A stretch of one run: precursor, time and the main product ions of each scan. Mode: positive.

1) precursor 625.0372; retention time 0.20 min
393.9696|3
415.9734|2
455.9880|3
475.9930|3
477.9883|5
540.0056|14
558.0173|4
622.0287|100
623.0312|19

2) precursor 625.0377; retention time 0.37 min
393.9707|3
455.9870|2
475.9927|3
477.9888|5
540.0060|12
558.0168|4
622.0284|100
623.0318|19

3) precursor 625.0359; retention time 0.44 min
393.9701|3
455.9864|2
475.9946|3
477.9891|4
540.0060|12
558.0153|4
622.0291|100
623.0319|19

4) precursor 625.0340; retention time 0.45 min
393.9707|3
413.9769|2
455.9870|2
475.9949|3
477.9896|5
540.0062|13
558.0167|4
622.0289|100
623.0319|18

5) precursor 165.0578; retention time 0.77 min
84.9607|100
101.0110|4
102.9706|16
107.0724|7
117.0401|4
120.0809|4
125.9932|10
134.9960|5
138.0020|4
142.9857|4

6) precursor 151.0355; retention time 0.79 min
82.0149|28
86.9941|100
87.9941|18
100.0254|21
105.0042|69
106.0054|19
110.0098|42
118.0350|21
123.0130|25
128.0196|55

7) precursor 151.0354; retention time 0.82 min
82.0152|34
86.9944|84
100.0258|31
105.0037|100
106.0048|27
110.0093|45
118.0349|19
123.0152|27
128.0193|76
146.0296|23

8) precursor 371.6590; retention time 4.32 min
86.0980|21
120.0799|21
244.1174|13
245.1281|100
255.1470|13
257.1284|33
258.1386|13
287.1397|17
301.1530|21
304.1402|32

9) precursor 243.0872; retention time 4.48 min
130.0650|6
145.0762|16
170.0719|20
172.0864|100
173.0891|9
198.0651|74
199.0706|10
200.0788|9
216.0754|44
243.0868|58

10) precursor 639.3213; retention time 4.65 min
343.1652|43
344.1727|100
345.1772|25
346.1808|3
468.2491|27
469.2528|8
470.2631|7
515.2442|12
516.2501|8
639.3206|42

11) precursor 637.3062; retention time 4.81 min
343.1650|100
344.1698|34
345.1742|5
379.2478|3
464.2170|3
465.2248|3
466.2313|6
467.2408|4
468.2476|4
637.3035|14

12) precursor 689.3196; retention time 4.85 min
333.0628|37
334.0649|6
343.1697|3
344.1693|8
345.1775|7
377.2302|9
379.2454|100
380.2483|21
381.2589|16
686.3110|3

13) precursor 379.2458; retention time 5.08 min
105.0700|3
143.0842|3
315.2283|16
316.2304|3
341.2093|4
359.2196|71
360.2222|14
361.2315|6
377.2292|19
379.2453|100

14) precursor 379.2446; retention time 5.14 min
315.2290|10
316.2330|4
341.2111|6
359.2191|34
360.2259|7
361.2378|7
377.2316|17
379.2456|100

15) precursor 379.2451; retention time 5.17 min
120.0795|4
359.2216|9
361.2339|6
377.2295|17
379.2442|100

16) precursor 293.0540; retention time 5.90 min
159.0812|28
171.0823|9
171.1142|11
172.0896|13
184.0879|16
185.0943|12
198.9741|12
199.1108|100
200.1151|9
214.1338|42

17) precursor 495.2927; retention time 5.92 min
135.1197|4
159.1171|4
263.1797|7
368.2959|4
413.3160|100
414.3172|21
415.3125|5
437.2640|4
453.2030|7
493.2389|4

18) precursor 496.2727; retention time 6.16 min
184.0741|10
196.0709|9
210.1115|26
236.1511|10
262.1463|15
290.1749|10
414.3008|100
415.3047|24
437.1953|15
494.3484|9

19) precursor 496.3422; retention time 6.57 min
86.0973|2
104.1077|15
125.0016|4
158.9630|3
184.0729|100
185.0767|5
313.2725|8
437.2010|7
478.3321|2
496.3403|12

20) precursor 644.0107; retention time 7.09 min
207.1379|6
251.0291|5
263.1792|6
268.1770|5
550.3611|7
623.4083|8
624.4076|7
641.4174|100
642.4183|53
644.0095|12

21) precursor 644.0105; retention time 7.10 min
145.1011|6
149.0939|7
151.0762|6
165.0890|10
221.1376|6
301.1571|6
550.3487|6
641.4174|100
642.4208|64
644.0137|9

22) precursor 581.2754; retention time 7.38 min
353.2662|10
508.2451|7
509.2824|2
522.2631|5
523.2673|2
537.2861|100
538.2894|44
539.2929|10

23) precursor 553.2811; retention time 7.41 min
313.2767|5
419.2493|4
421.2769|2
453.2635|2
509.2559|12
510.2612|2
525.2860|6
526.2920|3
551.2682|7
553.2808|100

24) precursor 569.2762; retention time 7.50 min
479.2453|3
509.2540|9
510.2567|3
537.2505|100
538.2530|35
539.2582|7
551.2661|5
552.2752|6
567.2961|9
569.2773|14

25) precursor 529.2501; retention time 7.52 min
88.0413|7
155.0103|9
198.9742|100
200.9521|9
216.9843|7
341.3057|38
342.3088|23
437.2030|99
438.2077|22
529.2504|45

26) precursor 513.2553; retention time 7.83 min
155.0102|4
198.9736|95
216.9868|8
339.2878|19
340.2924|6
421.2094|100
422.2141|26
423.2265|5
513.2595|33

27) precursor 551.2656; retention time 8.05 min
349.2099|9
451.2477|3
463.2098|2
508.2468|3
509.2534|8
510.2608|3
523.2744|7
524.2719|3
549.2504|4
551.2648|100

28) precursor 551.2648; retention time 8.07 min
349.2107|13
433.2421|4
451.2494|4
508.2415|5
509.2508|7
510.2573|3
523.2709|11
524.2708|5
549.2468|4
551.2661|100

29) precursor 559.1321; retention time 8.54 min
133.0908|2
184.8915|3
223.0590|3
224.0614|3
357.0609|3
377.2068|2
559.1304|100

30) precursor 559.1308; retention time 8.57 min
90.9768|6
184.8869|8
377.2066|4
559.1302|100

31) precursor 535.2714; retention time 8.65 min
176.9936|2
462.2366|1
463.2853|2
476.2564|4
477.2580|2
507.2763|2
508.2468|1
508.2833|1
509.2918|1
535.2698|100

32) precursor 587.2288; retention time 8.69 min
483.2170|15
484.2269|14
511.2125|17
513.2296|10
527.2065|15
528.2147|9
529.2224|12
543.2377|19
545.2552|14
587.2294|100

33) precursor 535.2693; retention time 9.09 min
184.8895|6
445.2434|6
460.2633|28
461.2685|14
509.2902|5
518.2312|8
519.2382|4
532.2436|24
533.2538|100
535.2696|68

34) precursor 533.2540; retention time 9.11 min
445.2375|8
446.2419|4
458.2491|6
459.2499|6
460.2626|31
461.2704|14
518.2313|10
519.2306|4
531.2389|73
533.2541|100

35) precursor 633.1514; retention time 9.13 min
184.8891|3
346.7924|3
357.0630|3
633.1494|100

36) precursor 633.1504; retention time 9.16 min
184.8891|6
226.9492|3
284.8126|3
631.4760|5
633.1500|100

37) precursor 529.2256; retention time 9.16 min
158.9629|6
184.8884|12
200.9521|5
445.2416|6
456.2267|9
458.2450|26
459.2553|8
460.2615|19
518.2242|5
529.2235|100

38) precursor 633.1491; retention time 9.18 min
158.9641|3
162.9070|2
184.8876|3
284.8140|3
301.0610|2
346.7845|2
357.0664|4
630.2789|3
631.4764|3
633.1498|100

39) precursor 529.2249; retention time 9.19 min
184.8893|16
442.2132|8
445.2402|6
456.2280|20
457.2408|9
458.2480|15
459.2490|12
460.2639|20
518.2393|9
529.2243|100

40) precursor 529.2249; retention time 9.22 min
184.8888|13
442.2075|5
456.2352|11
457.2325|17
458.2410|18
459.2570|6
460.2628|28
518.2329|8
527.3864|6
529.2248|100

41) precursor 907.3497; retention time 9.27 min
283.0215|1
342.7722|1
515.1954|1
516.1982|1
907.3504|100

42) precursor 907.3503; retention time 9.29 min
184.0729|2
446.7176|2
907.3488|100

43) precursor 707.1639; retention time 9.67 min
184.8891|3
223.0613|1
284.8124|2
300.0633|2
359.0302|2
360.0315|2
361.0333|1
504.6855|2
707.1677|100

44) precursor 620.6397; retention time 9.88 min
331.9542|12
393.9700|16
413.9769|13
415.9727|14
455.9878|17
475.9946|19
477.9893|33
540.0060|100
541.0093|10
558.0151|34

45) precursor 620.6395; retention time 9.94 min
331.9554|10
393.9715|19
413.9763|12
415.9731|15
455.9875|17
475.9932|20
477.9896|36
540.0054|100
541.0098|10
558.0182|28

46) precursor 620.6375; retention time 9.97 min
331.9537|9
393.9700|18
413.9781|12
415.9735|15
455.9877|20
475.9927|18
477.9900|40
540.0065|100
541.0094|9
558.0172|31

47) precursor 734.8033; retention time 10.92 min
90.9775|13
158.9637|45
200.9536|4
226.9511|100
227.9530|3
294.9413|3
362.9262|12
430.9119|4
731.5671|3

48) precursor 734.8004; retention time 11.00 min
90.9770|9
158.9638|34
200.9501|5
226.9511|100
227.9547|4
294.9392|5
362.9256|19
430.9110|4
673.5071|6
691.5068|6

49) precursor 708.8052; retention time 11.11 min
158.9628|13
200.9521|100
201.9576|6
216.9220|5
226.9495|18
268.9381|6
298.0234|5
336.9243|30
404.9163|9

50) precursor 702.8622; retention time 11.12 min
90.9777|7
158.9637|30
200.9519|5
226.9517|100
227.9552|6
294.9391|7
362.9276|13
430.9185|5
634.4082|4
645.3671|12

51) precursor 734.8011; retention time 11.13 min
90.9773|9
158.9637|28
184.0747|3
216.9200|3
226.9518|100
227.9539|3
294.9392|5
362.9255|12
430.9138|2
691.5099|2

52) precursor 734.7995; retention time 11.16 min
90.9784|7
158.9640|20
200.9534|3
226.9508|100
227.9570|4
294.9401|3
362.9255|12
691.5169|2

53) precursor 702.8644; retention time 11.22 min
90.9777|6
158.9649|32
162.0515|3
200.9527|4
226.9520|100
227.9542|4
294.9379|5
298.0235|3
362.9264|15
430.9132|3

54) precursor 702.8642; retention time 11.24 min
90.9780|9
158.9637|25
200.9523|2
226.9513|100
294.9395|4
362.9235|11
430.9133|5
634.4169|2

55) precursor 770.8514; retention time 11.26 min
90.9781|9
158.9644|21
200.9532|5
226.9515|100
227.9569|4
228.9556|3
294.9363|7
362.9266|24
430.9132|9
634.4127|2

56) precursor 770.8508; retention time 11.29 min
90.9776|4
158.9638|17
200.9507|3
226.9505|100
227.9574|3
294.9374|7
298.0263|2
362.9244|22
430.9133|15
634.4119|2

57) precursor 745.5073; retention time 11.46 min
83.0619|100
158.9633|17
200.9527|56
216.9205|5
226.9503|41
270.9765|21
336.9279|31
362.9252|6
404.9136|6
686.4460|6

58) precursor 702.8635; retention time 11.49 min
90.9782|5
158.9636|23
226.9512|100
227.9550|4
294.9384|3
362.9243|12
430.9144|4

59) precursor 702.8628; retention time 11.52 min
90.9769|6
158.9640|23
226.9513|100
227.9568|2
294.9383|7
362.9254|16
430.9115|6

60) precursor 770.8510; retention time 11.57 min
90.9773|4
158.9639|15
226.9512|100
227.9554|5
294.9391|6
362.9272|25
430.9124|13
498.8989|3

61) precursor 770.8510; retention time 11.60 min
90.9779|5
158.9642|18
226.9512|100
227.9535|4
294.9370|7
362.9280|27
430.9139|13

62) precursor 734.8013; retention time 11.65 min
90.9774|6
158.9638|27
200.9494|2
226.9517|100
227.9528|4
294.9362|5
362.9283|13
430.9123|5
673.5086|2
691.5098|4

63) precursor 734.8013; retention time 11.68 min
90.9783|8
158.9645|24
226.9517|100
227.9532|3
294.9361|4
362.9249|14
430.9167|6
498.9022|2
673.4961|2
691.5165|3

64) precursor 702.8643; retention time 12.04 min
90.9776|7
158.9643|24
226.9509|100
227.9533|4
294.9393|6
362.9256|13
430.9144|8

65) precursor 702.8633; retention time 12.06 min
90.9785|6
158.9644|24
226.9514|100
227.9544|4
294.9371|5
362.9256|13
430.9137|7

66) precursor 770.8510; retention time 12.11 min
90.9779|3
158.9643|16
226.9512|100
294.9388|8
362.9263|24
430.9135|17
498.8982|3

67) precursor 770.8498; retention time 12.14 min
90.9777|4
158.9639|15
226.9510|100
227.9559|3
294.9372|9
362.9258|24
430.9138|13
498.9004|3

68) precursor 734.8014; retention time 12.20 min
90.9779|8
158.9640|31
200.9522|3
226.9510|100
227.9555|6
294.9404|3
362.9239|16
430.9140|8
673.5123|2
691.5137|4

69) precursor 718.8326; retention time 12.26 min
90.9765|11
158.9636|27
176.0650|12
200.9489|7
226.9511|100
243.9422|8
312.0374|13
362.9260|21
379.9200|7
430.9098|16

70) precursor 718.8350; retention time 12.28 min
90.9782|11
158.9630|18
200.9538|9
226.9506|100
227.9550|8
243.9420|10
294.9377|8
312.0422|8
362.9295|11
430.9110|8

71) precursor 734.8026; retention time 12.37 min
90.9785|9
158.9639|35
200.9561|3
226.9518|100
227.9552|5
294.9402|5
336.9301|3
362.9270|14
430.9193|7
691.5095|4

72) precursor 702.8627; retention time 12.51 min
90.9778|6
158.9642|20
226.9510|100
227.9540|3
294.9379|4
362.9257|17
430.9129|7

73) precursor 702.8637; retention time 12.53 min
90.9778|6
158.9642|24
226.9512|100
227.9548|4
294.9394|4
362.9263|15
430.9127|6

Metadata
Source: Kyphosus cinerascens
MS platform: maXis
Preparation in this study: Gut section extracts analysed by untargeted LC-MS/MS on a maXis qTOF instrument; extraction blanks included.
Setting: wild-caught
Treatment: wild diet
Material: hindgut
Data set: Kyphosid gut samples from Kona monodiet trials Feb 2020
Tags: fish, seaweed, digestion, metabolomics
